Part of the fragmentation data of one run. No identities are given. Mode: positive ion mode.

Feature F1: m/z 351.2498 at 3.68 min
349.1940 / 100
349.1635 / 53
123.0439 / 27
105.0713 / 24
182.0994 / 24
195.1015 / 24
199.1442 / 24
125.0635 / 23
209.0966 / 21
215.1397 / 21
244.1295 / 21
275.2149 / 21
332.1421 / 21
105.0285 / 20

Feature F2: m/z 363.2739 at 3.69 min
163.0748 / 100
105.0339 / 64
164.0788 / 59
201.0990 / 47
155.1086 / 42
361.1624 / 40
340.0327 / 38
345.2354 / 33
156.1069 / 32
327.1662 / 29
171.0991 / 28
214.0678 / 26
281.0805 / 25
106.0358 / 24

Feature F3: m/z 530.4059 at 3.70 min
365.1313 / 100
337.1077 / 78
191.1308 / 71
527.1548 / 67
147.1015 / 61
225.1479 / 61
217.0816 / 59
149.0563 / 57
173.1154 / 55
190.0973 / 55
290.0269 / 55
515.2487 / 53
148.1041 / 49
227.1661 / 49

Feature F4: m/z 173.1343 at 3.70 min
155.1067 / 100
137.0955 / 47
109.1013 / 47
156.1094 / 15
95.0856 / 15
119.0859 / 15
127.1111 / 11
113.0991 / 10
138.1006 / 10
107.0854 / 8
113.0548 / 8
109.0653 / 6
96.0893 / 6
101.0609 / 6

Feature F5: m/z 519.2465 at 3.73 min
437.2485 / 100
169.1258 / 84
182.1156 / 78
356.1212 / 76
470.6566 / 73
211.0562 / 68
222.1451 / 68
355.1033 / 68
362.1250 / 68
363.2495 / 68
499.1933 / 68
188.1042 / 65
341.1003 / 65
423.2891 / 65

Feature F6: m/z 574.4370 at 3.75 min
365.1368 / 100
337.1064 / 51
167.1048 / 28
173.1188 / 27
557.3462 / 25
537.3485 / 23
221.1404 / 21
359.0405 / 21
387.1659 / 21
103.0735 / 20
487.7911 / 20
95.0840 / 19
117.0905 / 19
260.1011 / 19

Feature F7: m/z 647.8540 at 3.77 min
337.1032 / 100
129.1003 / 90
132.1007 / 61
626.7842 / 32
186.1216 / 28
243.1373 / 24
645.6498 / 24
629.2094 / 22
102.0540 / 21
612.9060 / 18
253.0936 / 17
143.1189 / 16
199.0711 / 16
629.3556 / 16

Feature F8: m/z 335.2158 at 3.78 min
149.0592 / 100
150.0621 / 72
120.0811 / 61
333.1649 / 56
290.1826 / 46
255.1921 / 38
261.0831 / 32
106.0351 / 30
123.0439 / 30
203.1481 / 30
316.0935 / 28
103.0553 / 27
109.0647 / 27
180.1114 / 27

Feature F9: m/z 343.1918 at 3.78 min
163.0758 / 100
105.0337 / 34
311.2202 / 20
293.2091 / 19
164.0768 / 13
211.1669 / 13
275.2065 / 10
310.2320 / 10
106.0387 / 8
161.0943 / 8
309.1684 / 7
193.1609 / 6
267.0925 / 6
287.2167 / 6

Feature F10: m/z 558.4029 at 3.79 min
215.1277 / 100
523.3093 / 63
541.3257 / 46
542.3311 / 23
524.3105 / 22
219.1052 / 19
343.1086 / 15
435.2658 / 15
335.1877 / 15
379.1335 / 13
283.1910 / 12
337.2452 / 12
337.1010 / 12
521.3479 / 12

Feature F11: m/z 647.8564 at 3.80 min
337.1039 / 100
335.1856 / 54
129.1028 / 46
132.1014 / 26
629.5030 / 20
614.9117 / 19
169.0973 / 17
333.1611 / 15
130.1037 / 14
149.0553 / 14
338.1082 / 13
606.3456 / 13
321.2006 / 13
645.3402 / 13

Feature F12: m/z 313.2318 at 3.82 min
149.0597 / 100
105.0339 / 25
125.0944 / 18
293.2069 / 18
150.0651 / 17
275.2002 / 13
155.1103 / 12
209.1190 / 10
109.1008 / 9
126.1017 / 8
211.1688 / 7
277.2106 / 7
212.1737 / 7
175.1520 / 6

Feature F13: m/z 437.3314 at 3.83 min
435.2740 / 100
435.2287 / 91
338.1330 / 49
393.1663 / 49
233.1046 / 43
241.1162 / 40
339.2270 / 40
251.0555 / 38
341.1521 / 38
159.0668 / 37
292.0042 / 37
296.1158 / 37
321.2112 / 37
420.2429 / 37

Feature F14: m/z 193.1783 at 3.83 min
105.0336 / 100
123.0444 / 46
135.1169 / 42
177.0917 / 16
105.0672 / 13
106.0352 / 12
111.0791 / 7
133.0994 / 7
146.1027 / 7
137.0948 / 7
148.1186 / 7
91.0525 / 6
95.0859 / 6
107.0862 / 6

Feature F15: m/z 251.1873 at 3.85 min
249.1451 / 100
105.0346 / 75
133.0993 / 50
188.1040 / 48
197.1543 / 48
137.0947 / 44
223.0763 / 42
233.1485 / 42
99.0443 / 40
171.1198 / 40
235.1311 / 40
145.0639 / 38
169.1294 / 38
130.0435 / 37

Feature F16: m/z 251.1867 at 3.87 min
233.1494 / 100
171.1145 / 54
120.0933 / 52
121.0998 / 50
189.0951 / 46
167.0711 / 44
174.0581 / 44
217.0801 / 44
135.0838 / 42
175.1510 / 42
217.1621 / 40
105.0720 / 38
137.0970 / 38
132.0851 / 37

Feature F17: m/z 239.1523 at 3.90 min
163.0755 / 100
105.0334 / 53
164.0788 / 12
106.0350 / 5
107.0409 / 3

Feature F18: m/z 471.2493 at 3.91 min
309.1489 / 100
261.1101 / 54
310.1550 / 24
133.0684 / 18
469.1837 / 13
429.1338 / 11
147.0425 / 10
468.2737 / 10
233.0787 / 10
178.0866 / 9
185.1031 / 9
213.0886 / 9
91.0525 / 9
207.0785 / 9

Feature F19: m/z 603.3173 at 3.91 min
365.1363 / 100
366.1393 / 22
261.1092 / 16
129.0705 / 7
331.1843 / 5
601.5329 / 5
237.1624 / 4
289.1420 / 4
138.0999 / 4
301.1044 / 4
177.1116 / 4
182.1074 / 4
430.1847 / 4
263.1668 / 4

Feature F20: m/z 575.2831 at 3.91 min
337.1047 / 100
261.1076 / 33
365.1420 / 23
338.1034 / 23
335.1819 / 9
269.1109 / 7
339.1115 / 7
191.0579 / 6
441.0898 / 6
231.0633 / 6
133.1017 / 5
309.1754 / 5
232.7375 / 5
259.0969 / 5

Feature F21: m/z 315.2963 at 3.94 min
212.2010 / 100
149.0598 / 17
213.2049 / 14
105.0340 / 4
150.0627 / 3

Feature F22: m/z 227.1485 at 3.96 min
151.1162 / 100
163.9458 / 88
149.0585 / 76
193.1136 / 49
181.9547 / 46
125.0969 / 44
178.9554 / 42
208.0602 / 41
105.0348 / 37
184.9599 / 37
196.0505 / 37
209.1283 / 37
221.1239 / 37
129.0886 / 36

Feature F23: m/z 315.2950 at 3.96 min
149.0598 / 100
105.0332 / 41
212.2013 / 19
150.0639 / 17
277.1898 / 11
111.0834 / 7
119.0911 / 7
222.1095 / 7
103.0392 / 6
221.2393 / 6
106.0403 / 6
257.0831 / 6
98.0556 / 6
152.0057 / 6

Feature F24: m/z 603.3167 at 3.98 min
365.1356 / 100
366.1412 / 22
261.1094 / 21
262.1096 / 6
367.1448 / 5
367.2084 / 3
116.0623 / 3
147.1196 / 2
229.1664 / 2
309.1826 / 2
463.0318 / 2
265.1510 / 2
403.2516 / 2
503.2676 / 2

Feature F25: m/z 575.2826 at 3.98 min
337.1045 / 100
261.1121 / 46
338.1105 / 28
340.0725 / 14
262.1087 / 11
160.9963 / 10
358.0858 / 9
335.1777 / 7
248.1377 / 6
406.2034 / 6
392.8907 / 5
99.0860 / 5
198.0628 / 5
215.0977 / 5

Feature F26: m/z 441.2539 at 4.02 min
397.1898 / 100
186.0836 / 91
285.1583 / 84
127.0837 / 78
233.0804 / 78
236.0798 / 78
153.0787 / 75
354.1111 / 75
356.0930 / 75
385.2395 / 75
391.2491 / 75
99.0444 / 72
303.1260 / 72
357.1217 / 72

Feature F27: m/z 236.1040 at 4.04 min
163.0758 / 100
105.0338 / 28
155.0709 / 4
117.0908 / 4
214.0856 / 4
111.0443 / 3
123.0449 / 3
141.0223 / 3
145.0153 / 3
163.0262 / 2

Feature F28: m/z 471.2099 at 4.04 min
261.1079 / 100
248.0687 / 24
355.6547 / 24
252.0836 / 23
386.1649 / 23
345.1556 / 22
350.1899 / 22
397.1938 / 22
255.2120 / 21
402.2659 / 21
201.0454 / 21
224.1705 / 21
230.0761 / 21
246.1466 / 21

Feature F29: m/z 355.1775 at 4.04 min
236.0810 / 100
155.0694 / 18
111.0801 / 10
273.0652 / 9
261.1321 / 8
237.0806 / 7
163.0255 / 6
214.0881 / 6
145.0189 / 6
156.0776 / 5
238.0774 / 5
111.0398 / 4
127.0757 / 4
174.0688 / 3

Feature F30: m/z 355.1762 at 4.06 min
236.0802 / 100
155.0713 / 17
237.0870 / 10
273.0680 / 9
238.0748 / 9
339.1807 / 8
258.1057 / 7
245.0747 / 6
274.0771 / 6
156.0696 / 5
229.0733 / 5
127.0703 / 5
160.9934 / 5
353.2308 / 4

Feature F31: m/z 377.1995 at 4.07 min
258.1017 / 100
295.0857 / 10
259.1034 / 8
197.0101 / 6
277.0751 / 6
179.0021 / 5
160.9903 / 4
105.0339 / 4
313.0969 / 3
206.0898 / 3
215.0224 / 3

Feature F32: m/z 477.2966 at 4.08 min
163.0758 / 100
239.1275 / 91
105.0336 / 44
117.0911 / 27
240.1329 / 21
164.0780 / 11
261.1043 / 6
123.0456 / 6
261.0543 / 4
245.1293 / 4
118.0915 / 4
427.2537 / 3
457.2445 / 3
301.0527 / 3

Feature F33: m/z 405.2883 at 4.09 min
387.2379 / 100
217.1425 / 85
245.1378 / 83
369.2284 / 47
189.1123 / 27
388.2396 / 27
227.1296 / 27
246.1427 / 18
129.0908 / 15
125.0942 / 14
171.1018 / 14
107.0862 / 13
313.1912 / 13
199.1345 / 12

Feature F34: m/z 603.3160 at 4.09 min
365.1359 / 100
261.1111 / 40
366.1387 / 35
262.1166 / 13
337.0993 / 5
425.1809 / 5
241.0916 / 4
436.1724 / 4
367.1456 / 4
93.0439 / 4
253.0884 / 4
151.0463 / 4
153.0271 / 4
196.0783 / 4

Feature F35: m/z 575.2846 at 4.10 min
337.1026 / 100
261.1096 / 44
338.1081 / 43
365.1324 / 12
262.1145 / 9
573.2950 / 7
163.9916 / 6
233.0722 / 6
356.9865 / 6
309.1650 / 6
178.9997 / 5
398.2486 / 5
113.0745 / 5
116.0644 / 5

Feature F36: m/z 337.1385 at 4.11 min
335.2161 / 100
250.0831 / 45
281.1471 / 39
130.0436 / 37
277.1510 / 37
99.0444 / 35
235.1094 / 35
141.0926 / 34
262.1283 / 32
308.1869 / 32
121.1043 / 31
239.9692 / 31
180.0074 / 30
214.0736 / 30

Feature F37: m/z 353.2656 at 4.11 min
351.2149 / 100
289.1076 / 46
214.1434 / 17
99.0444 / 16
117.0689 / 16
211.0677 / 16
260.0562 / 16
102.0547 / 15
171.1563 / 15
310.0780 / 15
330.1848 / 15
299.0965 / 14
305.2100 / 14
330.0620 / 14

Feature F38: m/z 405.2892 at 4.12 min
387.2379 / 100
369.2288 / 30
245.1387 / 29
388.2411 / 22
217.1434 / 17
227.1271 / 16
171.1018 / 10
125.0961 / 7
218.1460 / 7
189.1112 / 7
143.1060 / 5
389.2432 / 4
370.2313 / 4
97.0982 / 3

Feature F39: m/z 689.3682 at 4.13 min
179.1681 / 100
470.2854 / 91
614.8770 / 91
287.1223 / 89
521.8199 / 89
670.1093 / 89
452.0003 / 86
533.3322 / 80
435.2485 / 77
179.0004 / 74
159.1120 / 71
221.1326 / 71
252.1245 / 71
264.1891 / 71

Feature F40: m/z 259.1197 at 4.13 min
199.1701 / 100
106.0862 / 23
165.0830 / 23
106.1009 / 20
198.1550 / 20
196.1283 / 18
227.0692 / 18
105.0692 / 17
178.9940 / 17
219.1091 / 17
244.1356 / 17
139.0701 / 16
107.0923 / 15
225.1091 / 15

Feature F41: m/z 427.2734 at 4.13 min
425.2077 / 100
425.2471 / 61
107.0820 / 56
181.0545 / 38
395.2719 / 38
209.1167 / 35
155.1024 / 32
199.1329 / 31
309.1054 / 31
183.0987 / 30
213.0189 / 30
354.0847 / 30
125.9633 / 27
174.0871 / 27

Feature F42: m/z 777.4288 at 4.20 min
131.0864 / 100
181.0466 / 82
167.1022 / 76
541.3226 / 71
201.1259 / 69
385.1245 / 69
437.1794 / 69
604.6777 / 69
549.8316 / 67
650.5482 / 67
682.0359 / 67
192.1120 / 64
608.3450 / 64
679.4370 / 64

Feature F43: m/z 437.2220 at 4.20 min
377.1562 / 100
435.2721 / 54
435.2388 / 36
295.1639 / 25
129.0675 / 23
378.1646 / 23
235.1337 / 21
435.1637 / 21
434.2978 / 18
147.9881 / 17
139.1065 / 15
200.9271 / 15
165.1010 / 15
210.0984 / 15

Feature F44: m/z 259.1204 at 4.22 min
163.0722 / 100
164.0792 / 97
105.0316 / 85
157.0549 / 79
166.1322 / 79
201.0399 / 73
228.7603 / 73
125.0591 / 70
137.0652 / 70
141.0903 / 70
135.1164 / 67
249.0626 / 67
169.1543 / 64
199.0546 / 64

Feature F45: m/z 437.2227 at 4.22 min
377.1549 / 100
435.2694 / 55
246.1401 / 36
378.1620 / 36
225.1108 / 30
435.2364 / 26
148.0849 / 24
317.1313 / 23
351.2067 / 23
434.2648 / 23
153.0863 / 20
280.1482 / 20
167.0766 / 20
177.1330 / 20

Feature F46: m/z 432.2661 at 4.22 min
245.1392 / 100
415.2326 / 84
227.1276 / 77
397.2223 / 32
235.1319 / 18
189.1114 / 15
295.1506 / 15
398.2202 / 11
399.2372 / 10
416.2345 / 10
97.1012 / 9
171.1047 / 8
228.1312 / 8
246.1416 / 8

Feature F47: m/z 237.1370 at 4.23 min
163.0753 / 100
105.0341 / 57
115.0739 / 27
106.0381 / 17
164.0797 / 16
215.0553 / 9
191.0718 / 7
123.0463 / 7
228.0752 / 6
160.0591 / 6
178.0497 / 6
235.1304 / 6
169.0639 / 6
228.1143 / 6

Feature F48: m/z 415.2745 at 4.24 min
227.1288 / 100
171.1026 / 55
189.1127 / 37
397.2222 / 33
125.0961 / 28
228.1308 / 26
398.2192 / 18
190.1182 / 14
135.0776 / 13
259.0947 / 12
241.1072 / 11
261.1145 / 11
299.1517 / 11
413.2179 / 8

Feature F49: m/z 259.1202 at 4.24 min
137.0961 / 100
105.0295 / 79
137.0588 / 76
163.0764 / 76
164.0782 / 76
247.0803 / 74
190.0947 / 71
139.0386 / 68
153.8571 / 68
219.0564 / 68
233.1019 / 68
227.0555 / 62
246.1437 / 62
149.1319 / 59

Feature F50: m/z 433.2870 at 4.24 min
245.1387 / 100
415.2340 / 65
227.1283 / 64
246.1409 / 27
397.2233 / 26
416.2391 / 19
189.1141 / 10
171.1006 / 7
247.1388 / 6
295.1453 / 5
399.2378 / 5
228.1301 / 5
398.2290 / 4
248.1491 / 4

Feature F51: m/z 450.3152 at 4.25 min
245.1378 / 100
227.1266 / 49
415.2320 / 38
397.2236 / 20
417.2369 / 12
125.0973 / 11
417.2671 / 10
189.0544 / 9
92.0608 / 9
398.2295 / 9
263.1507 / 8
373.1456 / 8
95.0530 / 8
416.2386 / 8

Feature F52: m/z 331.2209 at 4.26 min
149.0598 / 100
177.0889 / 48
226.2149 / 24
105.0317 / 18
150.0653 / 15
207.1434 / 8
291.1454 / 8
301.1390 / 8
257.0990 / 7
95.0898 / 7
167.1279 / 7
195.0995 / 7
205.1054 / 7
227.1992 / 7

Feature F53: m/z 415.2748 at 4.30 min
227.1273 / 100
171.1004 / 74
189.1142 / 66
397.2241 / 60
235.1337 / 45
125.0971 / 34
379.2453 / 26
261.1086 / 26
107.0883 / 22
133.0880 / 20
134.0254 / 19
228.1308 / 19
309.1125 / 19
230.1545 / 17

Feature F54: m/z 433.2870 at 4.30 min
415.2330 / 100
227.1280 / 91
245.1384 / 68
397.2211 / 30
416.2386 / 26
398.2249 / 10
171.1013 / 9
189.1104 / 9
246.1433 / 8
228.1303 / 7
417.2359 / 7
125.0960 / 7
107.0855 / 6
97.1017 / 4

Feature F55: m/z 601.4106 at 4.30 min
365.1347 / 100
261.1085 / 25
366.1410 / 13
283.1733 / 11
367.1447 / 11
413.2176 / 11
237.0614 / 9
233.0835 / 8
345.1667 / 8
363.1863 / 8
149.0614 / 7
189.1281 / 7
337.1978 / 7
483.2961 / 7

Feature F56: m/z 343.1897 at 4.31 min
163.0753 / 100
105.0342 / 62
164.0792 / 14
307.1917 / 13
165.0794 / 8
171.1026 / 6
200.0880 / 6
225.1479 / 5
309.2055 / 5
121.0671 / 5
177.0930 / 5
221.1156 / 5
261.1088 / 5
340.6750 / 5

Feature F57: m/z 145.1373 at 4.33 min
103.0752 / 100
109.1027 / 62
117.0925 / 58
115.0774 / 43
105.0713 / 40
97.1050 / 28
127.0591 / 27
127.1121 / 25
99.0863 / 23
128.0583 / 22
143.1071 / 22
140.0060 / 21
122.0206 / 19
133.9610 / 19

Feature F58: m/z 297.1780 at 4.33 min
107.0488 / 100
133.0650 / 14
108.0541 / 12
105.0713 / 10
134.0668 / 7
281.0482 / 7
276.1623 / 5
151.0219 / 4
151.1172 / 4
295.1785 / 4
105.0318 / 4
109.1044 / 4
197.0846 / 4
161.1360 / 4

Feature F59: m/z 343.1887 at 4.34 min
163.0763 / 100
105.0331 / 49
164.0784 / 18
106.0351 / 9
167.1124 / 8
291.1915 / 8
211.1306 / 6
237.1046 / 6
110.9744 / 6
123.0770 / 6
311.2345 / 5
293.2072 / 5
308.2079 / 5
122.0338 / 4

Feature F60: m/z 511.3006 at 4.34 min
363.2043 / 100
237.1001 / 45
345.1965 / 27
489.3022 / 25
364.2135 / 25
327.1875 / 20
183.0738 / 16
201.0772 / 16
219.0882 / 15
489.3348 / 15
285.1027 / 10
471.3095 / 9
121.1065 / 8
381.2072 / 8

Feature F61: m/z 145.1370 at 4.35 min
103.0746 / 100
127.1119 / 90
117.0903 / 67
115.0763 / 63
109.1021 / 37
104.0818 / 31
119.0843 / 31
116.0772 / 29
118.0947 / 29
122.0176 / 27
123.0969 / 25
124.0473 / 25
103.9534 / 23
115.0535 / 23

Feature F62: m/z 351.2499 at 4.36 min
349.2072 / 100
349.1857 / 45
235.1125 / 35
263.1014 / 35
267.1252 / 33
335.2330 / 33
229.0761 / 32
349.1193 / 32
267.2682 / 31
340.1323 / 31
204.0476 / 29
247.0896 / 29
312.0383 / 29
183.0451 / 28

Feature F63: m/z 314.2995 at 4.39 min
149.0588 / 100
105.0332 / 39
150.0629 / 27
278.2468 / 15
279.2501 / 15
106.0395 / 12
120.0346 / 7
276.2382 / 7
111.1189 / 6
155.0059 / 6
121.0983 / 6
210.0464 / 6
209.1167 / 6
277.1808 / 6

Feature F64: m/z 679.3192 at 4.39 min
365.1349 / 100
337.1027 / 62
366.1380 / 26
338.1094 / 24
367.1414 / 15
593.3155 / 11
159.0794 / 10
351.1837 / 7
587.1473 / 7
677.3467 / 7
123.0792 / 6
337.1941 / 6
663.5584 / 6
120.0803 / 6

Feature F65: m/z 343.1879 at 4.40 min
163.0757 / 100
105.0336 / 62
164.0770 / 11
311.2330 / 10
211.1338 / 8
290.2132 / 7
289.1721 / 7
155.0306 / 6
311.1818 / 6
137.0622 / 6
215.0550 / 6
225.1157 / 6
293.2142 / 6
287.1561 / 5

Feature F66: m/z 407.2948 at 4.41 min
139.0485 / 100
121.0405 / 87
387.2386 / 82
217.1458 / 58
405.2620 / 55
189.1113 / 50
389.2467 / 50
171.1078 / 45
200.9776 / 45
115.0598 / 43
305.1404 / 43
311.1607 / 43
381.1157 / 43
151.1098 / 42

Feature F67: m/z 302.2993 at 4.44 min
266.2489 / 100
236.2379 / 20
267.2499 / 16
183.1764 / 9
284.2578 / 8
237.2420 / 7
249.2195 / 6
238.1371 / 5
264.2321 / 5
254.2486 / 4
200.1999 / 4
283.2479 / 4
109.0993 / 3
144.0958 / 3

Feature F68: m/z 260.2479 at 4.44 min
106.0870 / 100
199.1684 / 68
242.2118 / 36
202.0898 / 15
175.1133 / 14
125.9901 / 13
154.9490 / 13
107.0903 / 13
119.0108 / 12
179.0644 / 12
189.0434 / 12
124.0738 / 11
231.0528 / 11
177.1725 / 10

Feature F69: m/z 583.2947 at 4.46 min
581.3752 / 100
580.3782 / 69
133.0871 / 60
337.0917 / 55
200.1163 / 49
223.1241 / 48
314.6638 / 48
523.2181 / 48
149.0566 / 45
177.1130 / 45
346.1797 / 45
146.0898 / 42
168.1026 / 40
185.1411 / 40

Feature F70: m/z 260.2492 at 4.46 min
106.0844 / 100
190.9344 / 59
141.0879 / 54
223.0647 / 54
234.9541 / 54
165.0397 / 50
171.0290 / 48
241.2893 / 48
127.1084 / 46
204.1015 / 46
180.8995 / 43
191.0607 / 43
133.0995 / 41
225.0437 / 41

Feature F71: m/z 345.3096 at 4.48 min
163.0755 / 100
226.2160 / 51
105.0333 / 41
164.0785 / 33
106.0369 / 9
311.2259 / 6
157.1114 / 5
293.2138 / 5
299.1274 / 5
259.1656 / 5
343.2465 / 5
150.0632 / 5
184.0929 / 5
242.1234 / 5

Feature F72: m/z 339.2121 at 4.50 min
337.1050 / 100
303.1330 / 7
303.3096 / 7
290.1998 / 6
337.2271 / 6
221.1268 / 6
210.1099 / 6
207.1757 / 5
254.2474 / 5
98.0674 / 5
221.9613 / 5
301.1804 / 5
305.2100 / 5
311.0732 / 5

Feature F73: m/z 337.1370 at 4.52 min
335.2235 / 100
335.1908 / 89
238.1065 / 73
129.0570 / 70
261.1879 / 70
179.1017 / 68
261.1058 / 68
174.0846 / 65
233.9920 / 65
277.1809 / 65
304.1655 / 65
316.6595 / 65
245.2274 / 62
160.9910 / 59

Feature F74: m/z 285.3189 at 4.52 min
240.2307 / 100
241.2362 / 21
93.0689 / 12
240.0309 / 8
195.0469 / 8
205.0655 / 8
233.1928 / 7
103.0755 / 7
191.1817 / 7
237.1013 / 7
168.1524 / 7
205.1567 / 6
242.2352 / 6
259.1465 / 6

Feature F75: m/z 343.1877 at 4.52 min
163.0761 / 100
105.0338 / 54
164.0781 / 21
328.1792 / 11
106.0357 / 7
309.2080 / 6
155.1040 / 5
272.1495 / 5
207.8222 / 5
252.1626 / 5
121.1021 / 5
265.1241 / 5
290.2303 / 5
341.1083 / 5

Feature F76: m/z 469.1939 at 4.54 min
233.0760 / 100
261.1103 / 95
467.2684 / 82
283.1507 / 79
209.1540 / 71
101.0568 / 68
155.1346 / 68
156.9749 / 68
286.1159 / 68
137.0505 / 66
417.2606 / 66
419.2879 / 66
150.0972 / 63
214.0619 / 63

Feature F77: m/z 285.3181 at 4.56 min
240.2318 / 100
106.0855 / 23
241.2350 / 16
243.0573 / 11
184.1279 / 9
283.1526 / 9
109.1036 / 9
244.1387 / 9
145.0999 / 8
187.8914 / 8
274.1734 / 8
277.1608 / 8
283.0537 / 8
99.0424 / 8

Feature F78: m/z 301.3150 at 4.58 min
240.2323 / 100
241.2356 / 14
299.1813 / 13
121.1021 / 9
230.0007 / 8
97.0678 / 8
125.0946 / 7
145.0999 / 6
155.1520 / 6
201.0905 / 6
233.0805 / 6
171.0523 / 5
242.1052 / 5
141.0289 / 5

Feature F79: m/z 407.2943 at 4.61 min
405.2600 / 100
139.0498 / 96
121.0400 / 56
320.1536 / 42
105.0366 / 38
137.0947 / 38
166.0935 / 38
219.0854 / 38
260.0945 / 38
126.0971 / 36
189.1143 / 35
190.9890 / 35
128.0627 / 33
189.0678 / 33

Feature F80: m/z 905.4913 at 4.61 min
903.4219 / 100
452.2622 / 92
551.3201 / 92
787.2703 / 89
864.9946 / 89
557.2355 / 86
599.1796 / 86
724.4088 / 86
867.4054 / 86
199.1412 / 84
630.4364 / 84
199.0851 / 81
602.7570 / 81
582.7951 / 78

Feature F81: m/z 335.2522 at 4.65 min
150.0618 / 100
149.0609 / 67
333.2037 / 55
317.1725 / 33
165.1290 / 29
317.2019 / 29
333.3189 / 29
219.1356 / 24
276.1324 / 24
106.0405 / 23
211.1023 / 21
130.0662 / 21
294.2337 / 21
99.0819 / 20

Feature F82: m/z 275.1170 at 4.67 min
233.1016 / 100
258.0050 / 77
137.0968 / 62
151.1098 / 62
173.1361 / 62
177.0719 / 62
188.1586 / 62
266.0213 / 62
145.1262 / 56
248.0780 / 56
273.1571 / 56
177.1671 / 54
232.0404 / 54
107.0858 / 51

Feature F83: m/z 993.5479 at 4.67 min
136.0724 / 100
481.2294 / 61
324.1218 / 49
905.4054 / 47
173.0969 / 46
253.1421 / 44
460.2633 / 44
136.0469 / 42
806.2050 / 42
110.0714 / 41
157.0173 / 41
226.1178 / 41
276.0961 / 41
300.9732 / 41

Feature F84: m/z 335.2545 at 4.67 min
150.0636 / 100
149.0631 / 76
151.0804 / 40
333.1978 / 40
106.0340 / 38
234.2230 / 38
152.0718 / 36
193.1245 / 35
211.0907 / 35
205.0511 / 33
314.1453 / 33
201.0058 / 32
280.1977 / 32
310.1234 / 32

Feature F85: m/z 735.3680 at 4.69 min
129.1048 / 100
393.1862 / 93
715.3545 / 76
691.2766 / 67
111.0435 / 65
524.8812 / 63
146.0571 / 59
622.0981 / 59
197.0176 / 57
235.1185 / 57
263.0948 / 57
270.1589 / 57
271.2089 / 57
245.0654 / 54

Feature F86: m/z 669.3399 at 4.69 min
316.2851 / 100
667.3826 / 80
227.1380 / 63
131.1023 / 54
541.3284 / 54
87.0398 / 49
421.0056 / 48
136.0794 / 46
137.0971 / 42
175.1038 / 42
217.1419 / 42
366.1379 / 40
149.0978 / 38
343.1382 / 38

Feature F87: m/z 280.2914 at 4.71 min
250.2478 / 100
278.1828 / 59
173.1355 / 44
229.1332 / 44
123.0682 / 43
191.1184 / 41
247.2458 / 40
132.0807 / 38
176.9741 / 38
278.2475 / 37
94.0670 / 35
133.0994 / 35
199.0264 / 35
204.0532 / 35

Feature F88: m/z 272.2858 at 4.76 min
254.2473 / 100
255.2496 / 30
100.0753 / 15
224.2374 / 14
179.0058 / 10
237.1871 / 9
236.2366 / 9
141.0996 / 8
224.0960 / 8
135.1139 / 8
104.0718 / 8
253.1800 / 7
257.1403 / 7
217.1857 / 7

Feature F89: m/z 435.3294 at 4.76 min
139.0511 / 100
121.0392 / 93
433.2597 / 55
433.2211 / 50
105.0753 / 37
227.1571 / 37
233.0803 / 37
286.1327 / 33
358.0352 / 33
251.1626 / 32
268.1203 / 32
398.0103 / 32
155.0851 / 30
257.1786 / 30

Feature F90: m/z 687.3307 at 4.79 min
155.0851 / 100
457.2569 / 85
375.2142 / 82
153.1230 / 70
345.1334 / 67
129.0704 / 65
211.1283 / 65
289.1844 / 65
307.7681 / 65
410.4456 / 65
496.2537 / 65
635.4036 / 65
131.0889 / 62
135.0054 / 62

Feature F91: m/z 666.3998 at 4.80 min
649.3080 / 100
155.0701 / 80
650.3102 / 46
111.0445 / 23
173.0809 / 19
651.3110 / 11
156.0745 / 10
217.1056 / 10
113.0602 / 9
101.0599 / 7
323.1848 / 6
366.1350 / 5
127.0755 / 5
112.0484 / 4

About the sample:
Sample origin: Homo sapiens
Instrument: maXis
Preparation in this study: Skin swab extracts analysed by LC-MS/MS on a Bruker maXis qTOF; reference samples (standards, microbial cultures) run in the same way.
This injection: material: skin swab
Study: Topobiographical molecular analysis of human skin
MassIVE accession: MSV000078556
